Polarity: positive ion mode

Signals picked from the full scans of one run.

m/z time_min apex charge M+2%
228.204 8.30 2.6e1 - -
159.976 8.30 1.3e1 - -
111.985 8.33 2.5e1 - -
236.946 8.33 8.1e0 - -
102.510 8.33 4.1e0 - -
114.978 8.34 1.1e1 - -
130.973 8.35 4.2e1 - -
115.969 8.35 2.1e1 - -
112.966 8.35 1.5e1 - -
677.287 8.35 4.1e0 - -
201.018 8.36 2.9e1 - -
130.008 8.36 8.1e0 - -
101.509 8.37 4.1e0 - -
185.986 8.38 1.6e1 - -
600.364 8.38 5.1e0 - -
241.892 8.39 1.8e1 - -
112.526 8.39 7.1e0 - -
101.071 8.39 6.1e0 - -
100.012 8.40 7.1e0 - -
140.995 8.41 1.2e1 - -
111.524 8.43 1.7e1 - -
258.897 8.43 1.0e1 - -
358.807 8.43 4.1e0 - -
154.999 8.44 4.2e1 - -
102.132 8.46 4.1e0 - -
159.969 8.47 1.4e1 - -
112.520 8.47 6.1e0 - -
201.014 8.48 3.1e1 - -
130.013 8.48 6.1e0 - -
186.960 8.49 2.3e1 - -
185.985 8.50 1.7e1 - -
143.969 8.51 1.1e1 - -
171.998 8.52 1.2e1 - -
159.973 8.52 1.2e1 - -
387.185 8.52 8.1e0 - -
113.016 8.52 7.2e0 - -
138.991 8.52 7.1e0 - -
125.990 8.52 5.1e0 - -
311.245 8.53 5.1e0 - -
213.897 8.54 5.1e0 - -
259.887 8.54 5.1e0 - -
149.953 8.55 1.2e1 - -
182.992 8.56 3.1e1 - -
110.019 8.56 2.5e1 - -
258.896 8.56 7.1e0 - -
199.997 8.56 5.1e0 - -
101.511 8.56 4.1e0 - -
101.015 8.56 4.1e0 - -
311.245 8.57 5.1e0 - -
102.095 8.57 2.1e1 - -
149.960 8.58 8.1e0 - -
101.075 8.58 7.1e0 - -
110.526 8.58 4.1e0 - -
201.018 8.59 3.1e1 - -
241.895 8.60 1.7e1 - -
109.019 8.60 4.1e0 - -
114.978 8.63 1.1e1 - -
228.209 8.64 6.1e0 - -
101.509 8.64 5.1e0 - -
110.024 8.66 2.8e1 - -
204.982 8.66 4.1e0 - -
113.023 8.68 1.1e1 - -
114.975 8.68 8.8e0 - -
143.963 8.68 1.8e1 - -
112.964 8.68 1.4e1 - -
172.001 8.69 1.1e1 - -
149.957 8.69 7.7e0 - -
117.961 8.71 7.1e0 - -
101.077 8.71 6.0e0 - -
111.960 8.71 4.2e0 - -
115.970 8.73 2.3e1 - -
143.970 8.74 1.4e1 - -
186.963 8.75 3.1e1 - -
155.005 8.76 3.8e1 - -
102.509 8.76 4.1e0 - -
184.993 8.77 1.8e1 - -
182.990 8.78 3.5e1 - -
140.999 8.79 1.3e1 - -
147.975 8.79 5.1e0 - -
102.036 8.79 4.8e0 - -
169.984 8.80 1.6e1 - -
113.020 8.80 9.1e0 - -
145.934 8.81 1.1e1 - -
117.969 8.81 6.1e0 - -
100.018 8.82 5.1e0 - -
130.971 8.83 4.1e1 - -
142.973 8.83 1.7e1 - -
172.000 8.84 1.2e1 - -
139.970 8.85 1.4e1 - -
145.964 8.85 6.1e0 - -
102.131 8.85 4.1e0 - -
117.964 8.86 1.0e1 - -
165.990 8.86 7.1e0 - -
258.886 8.87 1.0e1 - -
243.895 8.87 7.1e0 - -
140.968 8.89 7.6e0 - -
186.965 8.90 4.5e1 - -
130.973 8.90 3.8e1 - -
155.001 8.90 3.5e1 - -
112.520 8.90 7.1e0 - -
